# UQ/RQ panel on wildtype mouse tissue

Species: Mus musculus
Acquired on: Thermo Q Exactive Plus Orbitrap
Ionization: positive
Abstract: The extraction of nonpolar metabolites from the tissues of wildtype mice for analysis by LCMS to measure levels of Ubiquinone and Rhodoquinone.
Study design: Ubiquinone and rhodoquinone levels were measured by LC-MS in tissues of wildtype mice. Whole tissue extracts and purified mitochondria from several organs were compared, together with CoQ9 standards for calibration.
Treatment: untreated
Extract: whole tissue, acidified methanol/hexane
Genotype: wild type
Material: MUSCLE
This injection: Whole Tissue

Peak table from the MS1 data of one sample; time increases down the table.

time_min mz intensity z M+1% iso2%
9.65 693.476 1.7e4 1 43 -
9.66 906.658 2.1e4 - - -
9.66 903.647 2.0e4 - - -
9.66 645.457 1.6e4 - - -
9.66 770.628 1.6e4 - - -
9.66 839.669 2.2e4 - - -
9.66 811.576 2.1e4 - - -
9.66 855.634 2.1e4 - - -
9.66 916.688 1.8e4 - - -
9.66 759.577 1.6e4 - - -
9.66 863.627 2.3e4 - - -
9.66 843.712 1.9e4 - - -
9.66 945.726 1.9e4 1 76 -
9.66 947.692 1.7e4 - - -
9.66 639.420 1.7e4 - - -
9.67 638.604 1.9e4 - - -
9.67 658.517 1.6e4 - - -
9.68 879.641 2.5e4 1 61 -
9.68 901.692 2.1e4 - - -
9.68 672.529 2.0e4 - - -
9.68 811.566 1.8e4 - - -
9.68 887.697 3.5e4 - - -
9.68 941.738 2.9e4 - - -
9.68 932.685 2.8e4 - - -
9.68 813.618 2.3e4 - - -
9.68 619.434 2.3e4 - - -
9.68 899.733 2.3e4 - - -
9.68 943.720 2.2e4 1 76 79
9.68 773.568 2.1e4 - - -
9.68 845.623 2.0e4 - - -
9.68 928.722 2.0e4 - - -
9.68 949.685 1.9e4 - - -
9.68 963.732 1.7e4 - - -
9.68 714.446 1.7e4 - - -
9.68 673.486 1.7e4 - - -
9.68 901.672 1.7e4 - - -
9.68 853.616 1.6e4 - - -
9.68 761.574 1.6e4 - - -
9.68 925.697 3.0e4 - - -
9.68 686.416 2.1e4 - - -
9.68 799.573 2.1e4 - - -
9.68 839.680 1.9e4 - - -
9.68 953.722 1.8e4 - - -
9.68 601.533 1.6e4 - - -
9.68 723.515 1.5e4 - - -
9.69 619.439 1.9e4 - - -
9.69 672.535 1.6e4 - - -
9.69 683.434 1.6e4 - - -
9.69 610.604 3.2e4 - - -
9.70 679.481 3.0e4 - - -
9.70 649.444 2.2e4 - - -
9.70 766.527 2.1e4 - - -
9.70 686.404 1.9e4 - - -
9.70 608.389 1.6e4 - - -
9.70 652.452 3.7e4 - - -
9.70 601.527 3.6e4 - - -
9.70 650.436 2.2e4 - - -
9.70 651.445 2.2e4 - - -
9.70 926.739 1.9e4 - - -
9.70 677.469 1.9e4 - - -
9.70 676.452 1.5e4 - - -
9.71 758.577 2.1e4 - - -
9.71 792.548 3.8e4 1 61 -
9.71 679.474 2.3e4 - - -
9.71 787.604 2.1e4 - - -
9.71 776.558 2.1e4 1 77 -
9.71 820.603 2.0e4 - - -
9.71 925.738 1.8e4 - - -
9.71 788.628 3.4e4 - - -
9.71 758.570 2.2e4 - - -
9.71 812.636 1.8e4 - - -
9.71 784.587 1.7e4 - - -
9.71 816.660 2.6e4 - - -
9.71 842.687 2.0e4 1 73 -
9.71 836.605 1.9e4 - - -
9.72 679.693 2.3e4 - - -
9.72 870.734 2.2e4 - - -
9.72 818.597 1.7e4 - - -
9.72 642.378 1.6e4 - - -
9.72 631.781 3.9e4 - - -
9.72 907.690 3.1e4 - - -
9.72 808.573 2.7e4 - - -
9.72 913.746 2.6e4 - - -
9.72 676.679 2.3e4 - - -
9.72 814.654 1.9e4 - - -
9.72 612.721 1.9e4 - - -
9.72 873.733 1.9e4 - - -
9.72 613.721 1.9e4 - - -
9.72 661.714 1.8e4 - - -
9.72 677.687 1.8e4 - - -
9.72 821.607 1.6e4 - - -
9.72 689.727 2.6e4 1 69 70
9.72 865.697 2.5e4 - - -
9.72 624.738 2.2e4 - - -
9.72 892.708 2.1e4 - - -
9.72 759.584 1.8e4 - - -
9.72 678.695 1.8e4 - - -
9.72 692.715 1.6e4 - - -
9.72 605.773 1.6e4 - - -
9.72 657.702 1.6e4 - - -
9.72 648.675 3.2e4 1 55 -
9.72 623.741 2.9e4 - - -
9.72 622.745 2.9e4 - - -
9.72 621.755 2.7e4 - - -
9.72 658.694 2.3e4 1 54 -
9.72 688.719 2.1e4 - - -
9.72 657.984 2.0e4 1 32 -
9.72 662.719 1.9e4 - - -
9.72 647.672 1.9e4 - - -
9.72 797.623 1.7e4 - - -
9.72 802.617 1.6e4 - - -
9.73 811.608 2.4e4 - - -
9.73 636.772 2.2e4 - - -
9.73 709.694 1.6e4 - - -
9.73 687.737 1.6e4 - - -
9.73 788.646 3.6e4 - - -
9.73 707.698 1.8e4 - - -
9.73 706.706 1.6e4 - - -
9.73 604.784 1.6e4 - - -
9.73 819.590 1.7e4 - - -
9.73 727.711 1.7e4 - - -
9.73 923.752 1.5e4 - - -
9.73 618.778 1.6e4 - - -
9.73 870.716 1.6e4 - - -
9.73 846.621 1.5e4 - - -
9.74 814.664 1.7e4 - - -
9.74 626.781 1.7e4 - - -
9.74 873.744 1.9e4 - - -
9.74 783.587 1.9e4 - - -
9.74 617.790 1.6e4 - - -
9.74 870.728 1.6e4 - - -
9.75 810.598 3.2e4 - - -
9.75 806.446 1.9e4 1 57 -
9.75 768.554 1.6e4 - - -
9.75 784.584 1.9e4 - - -
9.76 758.573 4.2e4 - - -
9.76 788.623 4.1e4 1 61 -
9.76 794.565 2.9e4 1 52 -
9.76 813.545 1.8e4 - - -
9.76 762.608 3.7e4 - - -
9.76 809.586 2.1e4 - - -
9.76 944.480 1.6e4 1 74 -
9.76 872.724 3.6e4 - - -
9.77 835.607 3.6e4 - - -
9.77 732.544 2.3e4 - - -
9.77 813.694 1.7e4 - - -
9.77 730.567 2.4e4 - - -
9.77 808.583 4.3e4 - - -
9.77 788.518 4.2e4 - - -
9.77 786.603 4.0e4 - - -
9.77 735.574 3.6e4 - - -
9.77 841.573 3.3e4 1 41 -
9.77 732.550 2.7e4 - - -
9.77 651.535 1.8e4 1 45 -
9.78 839.558 2.5e4 - - -
9.78 776.550 1.8e4 - - -
9.78 837.545 3.8e4 - - -
9.78 759.568 2.3e4 - - -
9.78 703.528 1.6e4 - - -
9.79 815.556 1.9e4 1 61 -
9.79 787.597 1.6e4 - - -
9.79 749.529 2.7e4 - - -
9.81 813.544 2.6e4 - - -
9.81 789.508 1.8e4 - - -
9.83 803.451 1.5e4 - - -
9.83 816.568 1.6e4 - - -
9.84 762.594 2.1e4 - - -
9.85 788.500 2.3e4 - - -
9.86 629.550 2.1e4 - - -
9.89 941.489 1.7e4 - - -
9.90 813.554 1.6e4 - - -
9.91 813.543 1.6e4 - - -
9.95 813.557 1.6e4 - - -
10.01 834.598 1.7e4 - - -
10.01 813.543 2.1e4 - - -
10.02 909.545 2.5e4 1 59 -
10.03 771.514 2.8e4 1 53 -
10.04 786.484 1.9e4 - - -
10.13 816.716 1.7e4 - - -
10.14 813.548 1.7e4 - - -
10.24 816.691 1.6e4 - - -
10.25 767.557 1.7e4 - - -
10.27 810.601 1.9e4 - - -
10.31 816.715 2.0e4 - - -
10.35 813.544 1.6e4 - - -
10.35 835.610 1.6e4 - - -
10.35 767.551 1.6e4 - - -
10.37 872.724 1.6e4 - - -
10.38 720.557 1.6e4 - - -
10.40 813.552 1.6e4 - - -
10.44 816.716 2.1e4 - - -
10.45 813.540 1.6e4 - - -
10.46 816.688 1.6e4 - - -
10.51 816.714 1.7e4 - - -
10.51 732.550 1.7e4 - - -
10.53 810.599 1.8e4 - - -
10.53 816.689 1.8e4 - - -
10.58 816.715 1.8e4 - - -
10.62 814.541 2.0e4 - - -
10.65 816.687 1.8e4 - - -
10.65 813.682 1.6e4 - - -
10.66 835.610 1.7e4 - - -
10.68 816.687 1.6e4 - - -
10.70 732.552 1.5e4 - - -
10.71 813.542 1.5e4 - - -
10.72 816.716 1.5e4 - - -
10.77 816.715 1.7e4 - - -
10.80 788.639 2.2e4 - - -
10.83 816.713 1.7e4 - - -
10.84 788.639 2.6e4 - - -
10.90 788.616 2.2e4 - - -
10.93 788.638 2.5e4 - - -
11.02 788.614 1.8e4 - - -
11.17 788.638 2.6e4 - - -
11.29 788.618 2.3e4 - - -
11.37 816.715 1.6e4 - - -
